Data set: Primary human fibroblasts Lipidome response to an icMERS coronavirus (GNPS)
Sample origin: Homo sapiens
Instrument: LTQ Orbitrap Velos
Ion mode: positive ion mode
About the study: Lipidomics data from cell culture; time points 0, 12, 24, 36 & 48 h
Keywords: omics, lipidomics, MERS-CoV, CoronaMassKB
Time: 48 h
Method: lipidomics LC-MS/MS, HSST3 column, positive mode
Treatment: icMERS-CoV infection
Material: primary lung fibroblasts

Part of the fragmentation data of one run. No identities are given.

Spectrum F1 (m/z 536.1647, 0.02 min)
VERY STRONG, over 50%	149.0446, 281.0505, 299.0611
STRONG, 20 to 50%	344.9757, 415.0356
MEDIUM, 5 to 20%	167.0551, 221.0839, 223.0630, 239.0943, 341.0170, 359.0277
WEAK, up to 5%	147.0655, 225.0424, 283.0296, 297.0819, 326.9649, 355.0695, 503.1073

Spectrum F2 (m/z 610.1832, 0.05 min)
VERY STRONG, over 50%	355.0692
STRONG, 20 to 50%	221.0838, 285.0089, 299.0609
MEDIUM, 5 to 20%	149.0445, 239.0943, 281.0504, 344.9757, 400.9838, 415.0353, 418.9942
WEAK, up to 5%	167.0550, 225.0425, 266.9985, 326.9652, 359.0270, 373.0793, 489.0549

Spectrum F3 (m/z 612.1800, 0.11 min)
VERY STRONG, over 50%	149.0445, 221.0836, 285.0087, 287.0060, 355.0688, 357.0664
STRONG, 20 to 50%	223.0801, 239.0942, 241.0912, 281.0503, 283.0475, 286.0088, 299.0605, 301.0579, 356.0694, 402.9813, 420.9926
MEDIUM, 5 to 20%	167.0546

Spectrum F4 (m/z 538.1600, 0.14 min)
VERY STRONG, over 50%	149.0445, 281.0502, 283.0475, 299.0609, 301.0580, 417.0334, 419.8513, 478.8648
STRONG, 20 to 50%	151.0414, 167.0551, 282.0505, 300.0615, 322.9139, 346.9733, 361.0246
MEDIUM, 5 to 20%	221.0838, 223.0642, 344.9755

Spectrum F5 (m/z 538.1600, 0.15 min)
VERY STRONG, over 50%	521.1824
STRONG, 20 to 50%	505.1093
MEDIUM, 5 to 20%	281.0524, 282.0678, 283.0674
WEAK, up to 5%	301.0527, 479.0185, 506.0844, 520.0970, 521.9289

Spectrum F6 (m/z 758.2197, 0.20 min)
VERY STRONG, over 50%	149.0444, 281.0502, 299.0608, 359.0274
STRONG, 20 to 50%	221.0837, 225.0423, 239.0944, 341.0167, 355.0690, 415.0349
MEDIUM, 5 to 20%	167.0551, 285.0089, 344.9751, 429.0865, 474.9994, 503.1092
WEAK, up to 5%	223.0627, 326.9648

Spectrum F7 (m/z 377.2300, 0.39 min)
VERY STRONG, over 50%	359.0272
STRONG, 20 to 50%	319.0812, 331.3460, 360.0732
MEDIUM, 5 to 20%	261.2999, 265.0882, 267.2456, 275.0357, 279.1242, 287.0593, 293.1497, 315.0402, 325.1808, 332.3619, 335.0593, 336.0425, 341.3017, 342.3690

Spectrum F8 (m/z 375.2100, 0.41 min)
VERY STRONG, over 50%	357.0996
STRONG, 20 to 50%	340.1977, 358.1437
MEDIUM, 5 to 20%	137.0904, 185.2263, 193.1440, 220.2017, 248.9971, 255.1459, 262.9519, 302.8694, 313.1313, 314.9586, 316.2527, 329.3356, 331.0973, 333.7871, 339.3572

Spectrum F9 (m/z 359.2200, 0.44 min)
VERY STRONG, over 50%	341.2008, 342.2437
STRONG, 20 to 50%	299.0697
MEDIUM, 5 to 20%	189.1132, 199.1295, 229.1755, 255.2391, 269.0666, 279.2310, 285.3191, 287.1323, 296.2259, 313.2867, 314.9932, 317.2025, 318.0034, 324.1612, 339.0498

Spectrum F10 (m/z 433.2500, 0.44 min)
VERY STRONG, over 50%	98.9841
STRONG, 20 to 50%	208.9526, 210.9498
WEAK, up to 5%	109.9507, 115.8852, 136.9987, 163.0285, 179.9797, 212.9474, 281.2697, 320.9173, 322.9150, 361.0197, 387.0182

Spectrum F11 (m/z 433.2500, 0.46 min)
VERY STRONG, over 50%	320.9690, 322.8947
STRONG, 20 to 50%	415.3122
MEDIUM, 5 to 20%	209.1026, 210.9809, 275.2281, 318.9917, 321.9101, 323.8237, 343.0073, 345.1663, 397.2393, 398.1762, 416.3292
WEAK, up to 5%	123.0576, 369.1808, 373.2257, 375.2612

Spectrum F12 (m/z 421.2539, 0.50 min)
VERY STRONG, over 50%	403.2484
STRONG, 20 to 50%	376.3498
MEDIUM, 5 to 20%	95.0608, 154.9324, 162.9727, 275.1743, 277.2798, 295.2078, 331.2594, 337.2911, 347.2007, 358.1272, 359.1817, 361.0812, 363.2283, 385.1207, 386.1064, 404.2838

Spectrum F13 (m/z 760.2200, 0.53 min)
VERY STRONG, over 50%	149.0445, 281.0504, 299.0608, 359.0270
STRONG, 20 to 50%	221.0839, 225.0422, 239.0946, 283.0477, 300.0618, 301.0574, 341.0167, 355.0693, 357.0659, 360.0285, 361.0253, 415.0350, 417.0339, 431.0859

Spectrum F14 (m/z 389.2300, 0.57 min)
VERY STRONG, over 50%	371.1951, 372.1580
STRONG, 20 to 50%	329.0180
MEDIUM, 5 to 20%	123.1313, 148.9863, 217.0035, 245.1513, 269.1550, 273.2398, 299.1272, 315.3289, 331.1871, 331.9471, 343.3362, 344.1957, 345.1731, 353.3504, 354.2171

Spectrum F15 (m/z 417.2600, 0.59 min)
VERY STRONG, over 50%	399.0999
STRONG, 20 to 50%	357.0352, 400.1491
MEDIUM, 5 to 20%	218.9958, 228.1825, 253.2709, 255.1281, 301.1469, 313.1692, 314.9954, 327.2071, 329.1638, 354.1268, 372.2738, 372.9640, 380.7320, 382.2573, 401.1470

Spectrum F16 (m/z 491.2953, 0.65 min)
VERY STRONG, over 50%	431.0927, 473.2088
STRONG, 20 to 50%	403.2273, 445.1706, 447.0125, 474.2520
MEDIUM, 5 to 20%	229.2644, 323.2805, 349.1757, 379.2114, 386.9893, 413.1086, 419.8413, 428.5034, 429.8681, 433.2669, 448.1632, 463.2474

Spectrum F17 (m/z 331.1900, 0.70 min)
VERY STRONG, over 50%	252.9992, 313.2278
STRONG, 20 to 50%	255.0524, 271.0262, 314.2025
MEDIUM, 5 to 20%	153.1873, 155.1435, 175.1285, 193.2252, 201.2113, 221.1867, 231.0499, 273.2156, 287.1682, 293.1678, 295.2596, 296.2853, 303.7629

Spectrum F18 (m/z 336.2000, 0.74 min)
VERY STRONG, over 50%	318.2685, 319.2140
STRONG, 20 to 50%	301.2031
MEDIUM, 5 to 20%	101.1130, 115.1062, 123.0825, 155.0753, 163.9624, 243.1027, 251.1921, 261.0999, 265.1316, 273.2295, 276.2721, 287.1094, 287.8520, 291.2451, 292.2877

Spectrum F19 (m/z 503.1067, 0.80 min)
VERY STRONG, over 50%	281.0026
STRONG, 20 to 50%	221.1316, 415.1221, 485.1658
MEDIUM, 5 to 20%	285.1291, 299.0019, 341.1193, 373.2753, 383.2630, 404.6918, 410.1344, 414.1184, 421.3065, 440.0260, 443.1379, 467.2587, 468.3601, 486.2221

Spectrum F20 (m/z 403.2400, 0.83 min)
VERY STRONG, over 50%	385.1538
STRONG, 20 to 50%	255.1831, 343.0955, 357.2019, 386.2390
MEDIUM, 5 to 20%	197.2378, 271.1297, 273.1319, 279.1851, 327.0729, 329.2789, 340.1994, 344.4116, 345.3478, 346.0305, 358.3900, 361.1631, 368.3098

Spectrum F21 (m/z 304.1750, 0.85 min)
VERY STRONG, over 50%	287.2022
STRONG, 20 to 50%	286.1405
MEDIUM, 5 to 20%	99.0562, 125.1681, 165.1783, 181.1414, 215.1929, 260.2122, 274.0365, 295.7633
WEAK, up to 5%	127.1611, 227.1283, 267.8960, 269.2340, 287.8560

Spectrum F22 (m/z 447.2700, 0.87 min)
VERY STRONG, over 50%	431.1514
STRONG, 20 to 50%	429.1803
MEDIUM, 5 to 20%	289.2542, 307.3121, 430.3416
WEAK, up to 5%	85.1179, 149.0045, 342.2838, 343.1428, 357.1153, 369.2495, 387.2440, 389.0443, 403.2611, 411.3181, 415.2018, 432.4141, 433.3916

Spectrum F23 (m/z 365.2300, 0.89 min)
VERY STRONG, over 50%	347.1756
STRONG, 20 to 50%	305.0800
MEDIUM, 5 to 20%	154.9548, 205.2328, 206.8798, 249.0685, 267.1925, 273.1913, 277.2856, 291.2104, 307.2402, 319.2609, 321.1185, 323.3000, 329.3818, 333.2266, 337.2680, 348.1890

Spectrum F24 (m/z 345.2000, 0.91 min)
VERY STRONG, over 50%	327.1514
STRONG, 20 to 50%	301.1534, 309.1867, 328.1237
MEDIUM, 5 to 20%	137.0837, 161.1429, 197.0967, 201.1587, 219.0667, 225.1793, 253.2666, 255.1331, 269.0145, 271.1729, 300.2336, 310.2052, 317.3112, 328.8374

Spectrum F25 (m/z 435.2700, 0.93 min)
VERY STRONG, over 50%	98.9840
MEDIUM, 5 to 20%	210.9496, 212.9452
WEAK, up to 5%	106.8953, 153.9174, 166.9730, 208.9520, 218.1302, 270.0439, 402.9857

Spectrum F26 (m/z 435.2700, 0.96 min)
VERY STRONG, over 50%	322.9488, 417.2684
STRONG, 20 to 50%	320.9816, 324.9339, 375.0667, 377.2915, 391.0413, 418.1713
MEDIUM, 5 to 20%	211.1115, 265.2556, 289.1820, 324.1118, 337.4003, 347.2071, 373.2800, 375.9040, 399.4191, 426.9726

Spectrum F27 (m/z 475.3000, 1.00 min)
VERY STRONG, over 50%	457.2576, 458.2525
STRONG, 20 to 50%	387.2930, 413.2047, 414.8820, 416.0361, 419.3169, 431.0637
MEDIUM, 5 to 20%	301.0696, 341.2740, 345.2119, 371.1465, 401.1444, 412.2048, 417.2658, 440.4735, 459.8734, 468.6865

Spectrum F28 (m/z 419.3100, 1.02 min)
VERY STRONG, over 50%	127.0893, 275.1471, 293.2644, 401.2108
STRONG, 20 to 50%	148.9060, 345.1841, 402.1927
MEDIUM, 5 to 20%	123.0415, 265.3200, 317.0309, 319.2064, 359.1443, 361.2345, 363.1861, 373.3322, 375.3173, 383.3805, 384.2378

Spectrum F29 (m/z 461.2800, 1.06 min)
VERY STRONG, over 50%	443.2531
STRONG, 20 to 50%	403.3904, 417.1383, 444.1484
MEDIUM, 5 to 20%	169.1825, 195.1081, 211.1298, 255.0855, 267.2544, 269.1976, 330.2663, 363.2613, 381.2348, 389.1523, 400.9693, 401.9106, 426.3955, 439.5237

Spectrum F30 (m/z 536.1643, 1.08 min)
VERY STRONG, over 50%	149.0446, 281.0505, 299.0610
STRONG, 20 to 50%	344.9757, 415.0356
MEDIUM, 5 to 20%	167.0550, 221.0839, 223.0630, 239.0944, 341.0170, 359.0276
WEAK, up to 5%	147.0652, 225.0425, 283.0299, 297.0807, 326.9645, 355.0689, 503.1068

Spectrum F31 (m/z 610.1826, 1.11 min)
VERY STRONG, over 50%	355.0693
STRONG, 20 to 50%	221.0839, 285.0090, 299.0610
MEDIUM, 5 to 20%	149.0446, 239.0945, 281.0505, 344.9762, 400.9838, 415.0356, 418.9945
WEAK, up to 5%	167.0551, 225.0423, 266.9981, 326.9639, 359.0283, 373.0789, 489.0549

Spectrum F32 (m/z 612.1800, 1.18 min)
VERY STRONG, over 50%	149.0444, 221.0838, 285.0089, 287.0059, 355.0691, 357.0665
STRONG, 20 to 50%	223.0800, 239.0941, 281.0504, 286.0086, 299.0609, 301.0575, 356.0694, 402.9814, 420.9919
MEDIUM, 5 to 20%	167.0549, 222.0838, 300.0617

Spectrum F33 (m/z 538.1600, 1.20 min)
VERY STRONG, over 50%	149.0446, 283.0476, 299.0610, 301.0581, 417.0336
STRONG, 20 to 50%	167.0551, 281.0504, 300.0619, 346.9732, 361.0255
MEDIUM, 5 to 20%	150.0433, 151.0414, 221.0831, 223.0643, 282.0506, 343.0150, 415.0346, 416.0362

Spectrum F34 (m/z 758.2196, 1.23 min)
VERY STRONG, over 50%	149.0445, 281.0504, 299.0609, 359.0275
STRONG, 20 to 50%	221.0839, 225.0424, 239.0943, 341.0169, 355.0690, 415.0354
MEDIUM, 5 to 20%	167.0551, 285.0088, 344.9754, 429.0877, 474.9993, 503.1044
WEAK, up to 5%	147.0649, 326.9638

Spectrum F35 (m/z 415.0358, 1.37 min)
VERY STRONG, over 50%	397.1878
STRONG, 20 to 50%	327.0756, 398.2257
MEDIUM, 5 to 20%	225.1277, 283.1293, 295.1389, 299.0739, 337.0966, 341.2766, 351.3473, 354.3435, 355.0278, 356.0877, 370.2762, 371.1467, 373.9892, 379.2333, 406.2054

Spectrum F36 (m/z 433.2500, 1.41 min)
VERY STRONG, over 50%	98.9840
STRONG, 20 to 50%	210.9495
MEDIUM, 5 to 20%	208.9524
WEAK, up to 5%	106.8981, 190.8045, 212.9455, 286.1688, 320.9178, 322.9170, 337.9266, 343.9848

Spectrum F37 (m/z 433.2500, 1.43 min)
VERY STRONG, over 50%	320.9046, 322.8965
STRONG, 20 to 50%	415.1878
MEDIUM, 5 to 20%	210.9420, 275.2025, 318.9351, 321.7359, 344.9818, 373.0170, 389.2714, 416.2513
WEAK, up to 5%	208.8686, 257.0599, 289.1538, 307.2683, 313.3566, 356.1078, 421.6709

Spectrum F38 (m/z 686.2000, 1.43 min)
VERY STRONG, over 50%	357.0665, 359.0276, 361.0250
STRONG, 20 to 50%	149.0447, 221.0839, 225.0426, 239.0939, 285.0083, 341.0166, 342.0171, 343.0145, 355.0692, 356.0689, 360.0277, 431.0854
MEDIUM, 5 to 20%	167.0550, 299.0602, 429.0865

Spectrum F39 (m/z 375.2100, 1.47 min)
VERY STRONG, over 50%	357.2026, 358.1932
STRONG, 20 to 50%	262.9685, 315.0627, 339.6970
MEDIUM, 5 to 20%	123.1067, 149.0368, 233.0923, 265.1254, 279.0258, 289.8773, 303.0392, 313.1702, 315.9774, 331.0699, 333.3846, 334.0218, 359.0315

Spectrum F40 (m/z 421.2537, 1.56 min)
VERY STRONG, over 50%	403.3298
STRONG, 20 to 50%	376.4148, 404.2146
MEDIUM, 5 to 20%	155.1309, 331.1267, 333.2633, 356.8317, 361.1698, 362.1157, 363.1780, 364.3707, 375.2114, 377.1471, 385.2712, 386.1815, 392.1914, 395.3861, 412.8721

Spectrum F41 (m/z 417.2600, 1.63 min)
VERY STRONG, over 50%	399.2895, 400.2087
STRONG, 20 to 50%	357.0145
MEDIUM, 5 to 20%	193.1592, 195.0769, 197.0078, 221.0519, 287.2177, 300.9891, 340.0715, 354.2694, 355.0718, 359.0560, 361.1691, 372.2941, 373.1378, 381.1997, 385.2385

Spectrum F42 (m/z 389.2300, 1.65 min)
VERY STRONG, over 50%	371.0860, 372.1769
STRONG, 20 to 50%	329.0721
MEDIUM, 5 to 20%	193.0589, 255.2374, 259.1037, 273.1836, 275.1754, 279.2191, 283.0979, 305.1177, 313.1624, 326.8890, 343.2909, 344.3569, 345.0600, 354.0620, 380.1356

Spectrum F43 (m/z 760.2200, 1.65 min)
VERY STRONG, over 50%	149.0444, 281.0503, 299.0609, 359.0272
STRONG, 20 to 50%	167.0554, 221.0834, 225.0426, 239.0941, 283.0472, 300.0614, 301.0582, 341.0169, 355.0684, 357.0659, 360.0283, 361.0254, 415.0367, 417.0331

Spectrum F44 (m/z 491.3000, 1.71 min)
VERY STRONG, over 50%	431.0115, 433.0747, 456.3377, 473.2929, 474.4181
STRONG, 20 to 50%	330.3648, 371.3034, 375.1108, 377.1864, 391.1798, 403.1477, 410.3687, 427.2396, 429.1339, 447.2321, 449.1923, 450.1264, 471.9340

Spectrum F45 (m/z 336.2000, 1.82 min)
VERY STRONG, over 50%	318.1367, 319.1273
STRONG, 20 to 50%	115.0413, 123.0317, 277.0588, 301.3150
MEDIUM, 5 to 20%	111.1141, 113.0639, 125.0529, 131.1226, 150.1261, 156.9226, 178.0630, 203.1621, 245.9334, 251.1765, 291.2794, 308.1228

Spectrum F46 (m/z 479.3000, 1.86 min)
VERY STRONG, over 50%	461.2396
STRONG, 20 to 50%	381.0710, 416.7115, 419.2545, 421.3332, 435.0327, 444.3088, 462.1442
MEDIUM, 5 to 20%	291.2873, 349.2260, 369.3290, 379.9955, 407.1313, 415.0122, 418.0108, 436.4590, 443.1531, 470.8898

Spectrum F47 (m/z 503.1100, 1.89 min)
VERY STRONG, over 50%	281.0928
STRONG, 20 to 50%	415.1779, 485.1641
MEDIUM, 5 to 20%	221.0368, 299.1113, 341.1316, 442.9815, 443.9105, 458.9599, 486.1859
WEAK, up to 5%	283.2117, 343.1216, 393.2781, 413.1491, 445.2501, 459.9875, 467.2722, 468.3054

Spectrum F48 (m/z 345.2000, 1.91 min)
VERY STRONG, over 50%	327.2175
STRONG, 20 to 50%	271.1128, 285.2437, 328.3538
MEDIUM, 5 to 20%	137.1685, 137.9975, 177.2055, 201.1425, 213.1558, 255.2545, 257.2444, 287.1162, 289.3528, 295.2805, 299.3440, 302.0775, 303.1591, 303.9881

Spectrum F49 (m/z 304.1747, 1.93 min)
VERY STRONG, over 50%	287.0928
STRONG, 20 to 50%	241.1285
MEDIUM, 5 to 20%	96.9562, 124.1065, 174.0885, 175.1389, 188.0512, 242.2083, 244.1940, 257.3235, 259.2735, 260.1051, 263.0147, 269.2920, 285.2801, 286.0963, 287.8831, 289.2621

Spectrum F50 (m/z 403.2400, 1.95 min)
VERY STRONG, over 50%	385.3553, 386.1864
STRONG, 20 to 50%	329.2045, 343.2033
MEDIUM, 5 to 20%	123.0464, 215.0912, 219.0023, 271.1908, 305.1505, 326.9558, 340.3860, 345.4029, 357.3952, 359.0078, 362.8836, 366.3347, 367.3072, 368.1987

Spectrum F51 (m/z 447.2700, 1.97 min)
VERY STRONG, over 50%	431.1725
MEDIUM, 5 to 20%	141.0967, 289.2604, 307.3277, 343.0729, 401.3812, 429.3134, 430.2600
WEAK, up to 5%	149.0306, 303.1012, 317.2218, 348.9881, 373.3074, 387.0957, 388.1694, 389.3583, 403.3828, 439.3654

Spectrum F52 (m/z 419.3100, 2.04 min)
VERY STRONG, over 50%	127.0942, 275.1414, 401.2408
STRONG, 20 to 50%	293.1816, 345.1855, 384.2766, 402.2252
MEDIUM, 5 to 20%	71.0582, 149.0612, 291.1084, 331.1976, 342.1790, 359.0739, 360.0998, 375.1411, 383.1627, 391.2936, 410.6702

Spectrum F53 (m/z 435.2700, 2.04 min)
VERY STRONG, over 50%	98.9840
STRONG, 20 to 50%	210.9489
MEDIUM, 5 to 20%	208.9531
WEAK, up to 5%	90.9002, 106.8975, 120.1187, 131.8359, 212.9470, 266.8231, 317.0237, 358.8209, 380.9930

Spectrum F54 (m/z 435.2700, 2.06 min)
VERY STRONG, over 50%	322.9434, 417.3243
STRONG, 20 to 50%	321.0375, 324.9470, 375.1466, 418.3344
MEDIUM, 5 to 20%	207.1748, 210.9849, 213.0509, 287.0508, 305.1380, 315.1931, 323.9409, 346.9501, 373.2267, 376.1998, 390.9253, 400.2680

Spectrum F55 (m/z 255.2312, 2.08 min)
VERY STRONG, over 50%	237.2060
STRONG, 20 to 50%	219.1624
MEDIUM, 5 to 20%	195.1595, 209.1838
WEAK, up to 5%	109.1129, 123.1047, 125.1354, 149.1431, 153.1284, 157.2065, 167.1486, 171.1494, 177.1944, 185.2040, 191.1900, 197.2197, 199.2003, 238.1166

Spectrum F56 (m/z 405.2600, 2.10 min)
VERY STRONG, over 50%	387.1768
STRONG, 20 to 50%	345.1449, 388.1861
MEDIUM, 5 to 20%	222.0490, 245.2799, 275.1948, 287.3522, 291.1547, 293.2856, 317.1761, 342.2957, 359.3052, 360.4196, 361.1358, 361.9337, 369.2968, 370.4437, 396.4475

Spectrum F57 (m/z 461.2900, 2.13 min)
VERY STRONG, over 50%	443.4109, 444.3917
STRONG, 20 to 50%	331.0546, 387.2747, 398.2032, 400.9532, 403.3947, 417.3028, 425.2849, 426.6638, 442.6674
MEDIUM, 5 to 20%	183.0723, 285.3264, 289.2945, 329.2761, 371.1506, 385.1931, 431.3719

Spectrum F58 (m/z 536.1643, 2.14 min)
VERY STRONG, over 50%	149.0446, 281.0505, 299.0610
STRONG, 20 to 50%	344.9756, 415.0356
MEDIUM, 5 to 20%	167.0550, 221.0838, 223.0630, 239.0944, 341.0170, 359.0276
WEAK, up to 5%	147.0654, 225.0423, 283.0306, 297.0830, 326.9650, 355.0696, 503.1067

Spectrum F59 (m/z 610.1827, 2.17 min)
VERY STRONG, over 50%	355.0695
STRONG, 20 to 50%	221.0841, 285.0092, 299.0612
MEDIUM, 5 to 20%	149.0447, 239.0946, 281.0506, 400.9843, 415.0358, 418.9944
WEAK, up to 5%	147.0652, 167.0552, 225.0424, 266.9986, 344.9762, 359.0277, 373.0800, 489.0560

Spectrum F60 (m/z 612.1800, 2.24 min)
VERY STRONG, over 50%	149.0444, 221.0836, 285.0085, 287.0060, 355.0692, 357.0662
STRONG, 20 to 50%	167.0551, 223.0803, 239.0942, 281.0506, 286.0087, 299.0609, 300.0616, 301.0576, 356.0687, 402.9818
MEDIUM, 5 to 20%	222.0838, 283.0475

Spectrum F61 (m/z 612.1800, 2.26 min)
VERY STRONG, over 50%	355.1020, 357.0970
STRONG, 20 to 50%	356.1047
MEDIUM, 5 to 20%	579.2047
WEAK, up to 5%	221.0497, 222.1098, 223.0633, 269.0713, 281.0334, 282.1422, 283.1058, 358.0872, 371.1263, 372.2936, 373.1019, 417.0902, 594.5391, 595.2419

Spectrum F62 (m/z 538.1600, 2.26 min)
VERY STRONG, over 50%	149.0445, 281.0503, 283.0474, 299.0608, 301.0581, 417.0333
STRONG, 20 to 50%	151.0412, 167.0550, 282.0503, 300.0614, 346.9731, 361.0246
MEDIUM, 5 to 20%	221.0840, 223.0643, 343.0144, 344.9749, 415.0340, 416.0349

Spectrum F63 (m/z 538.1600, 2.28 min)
VERY STRONG, over 50%	521.1105
STRONG, 20 to 50%	505.1572
MEDIUM, 5 to 20%	281.0284, 283.0729, 521.7916
WEAK, up to 5%	282.0665, 301.1394, 504.4987

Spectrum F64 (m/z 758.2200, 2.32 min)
VERY STRONG, over 50%	281.0506, 299.0609, 355.0690, 359.0276, 415.0353
STRONG, 20 to 50%	149.0446, 221.0838, 225.0424, 239.0945, 341.0167, 429.0882
MEDIUM, 5 to 20%	167.0551, 285.0098, 295.1028, 344.9751, 475.0027, 503.1064
WEAK, up to 5%	223.0635

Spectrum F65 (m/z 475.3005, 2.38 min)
VERY STRONG, over 50%	457.1450, 458.2808
STRONG, 20 to 50%	271.1637, 377.0774, 414.9807, 417.2948, 430.8619, 439.5118, 440.2627
MEDIUM, 5 to 20%	285.1294, 345.4032, 356.1400, 390.1761, 401.1549, 419.2185, 427.2517, 438.3749, 445.0230

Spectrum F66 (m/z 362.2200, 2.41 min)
VERY STRONG, over 50%	327.1857, 345.2521
STRONG, 20 to 50%	299.1826, 317.2534, 344.1644
MEDIUM, 5 to 20%	99.0526, 100.9937, 112.9657, 115.1439, 125.0954, 141.1231, 157.0568, 171.1578, 232.1940, 285.2526, 302.1528, 346.0094, 347.3417

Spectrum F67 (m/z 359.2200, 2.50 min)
VERY STRONG, over 50%	247.0916, 298.9850, 313.0008
MEDIUM, 5 to 20%	143.0810, 160.0606, 248.0978, 254.9947, 269.0106, 299.9922, 314.0069, 340.9960, 359.2188
WEAK, up to 5%	106.9006, 114.0570, 220.8188, 255.1168, 297.0046, 324.0155

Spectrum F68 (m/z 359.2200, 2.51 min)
VERY STRONG, over 50%	341.0935, 342.1705
STRONG, 20 to 50%	313.1359
MEDIUM, 5 to 20%	178.1304, 242.2583, 255.1836, 259.1747, 260.9091, 297.1680, 299.1544, 301.1853, 314.0338, 315.1494, 323.1611, 324.2405, 327.0314, 350.3088, 351.3018

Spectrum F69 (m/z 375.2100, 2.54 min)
VERY STRONG, over 50%	331.2666, 357.2593, 358.2999
MEDIUM, 5 to 20%	178.1778, 279.2873, 298.2153, 305.3731, 311.2267, 317.1783, 329.2281, 339.2376, 340.2226, 344.3064, 359.1948
WEAK, up to 5%	259.1973, 265.2123, 280.3073, 286.1570

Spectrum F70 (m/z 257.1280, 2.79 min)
VERY STRONG, over 50%	174.1056
STRONG, 20 to 50%	175.1456, 185.1408, 211.1657, 239.0793
MEDIUM, 5 to 20%	193.0873, 197.0576, 225.1459, 238.1782, 240.0167
WEAK, up to 5%	139.1427, 155.1205, 167.2018, 192.2142, 196.2027, 213.1508, 221.1809, 229.2284

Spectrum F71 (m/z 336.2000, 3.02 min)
VERY STRONG, over 50%	318.2321, 319.1896
STRONG, 20 to 50%	123.0704, 169.0933, 251.1292, 301.2001
MEDIUM, 5 to 20%	95.1273, 97.0540, 99.1035, 101.0764, 113.0440, 115.0350, 131.0198, 139.1068, 201.1650, 218.1544, 243.1094, 285.2011

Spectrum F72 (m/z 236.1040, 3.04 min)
VERY STRONG, over 50%	219.0697
MEDIUM, 5 to 20%	97.0803, 217.1376, 218.1531
WEAK, up to 5%	175.1555, 176.1304, 177.1458, 178.1124, 189.1955, 190.2176, 193.1082, 194.1323, 201.0371, 208.1257

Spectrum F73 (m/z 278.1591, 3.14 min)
VERY STRONG, over 50%	260.1732
STRONG, 20 to 50%	164.1427, 196.1014, 215.1955, 243.1123, 261.1957
MEDIUM, 5 to 20%	114.9619, 123.1549, 165.1202, 174.2195, 178.1392, 188.2225, 204.2039, 208.0579, 219.2636, 220.1638, 236.1556, 246.2758

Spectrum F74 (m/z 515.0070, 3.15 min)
VERY STRONG, over 50%	186.9949, 268.9977
STRONG, 20 to 50%	104.9921
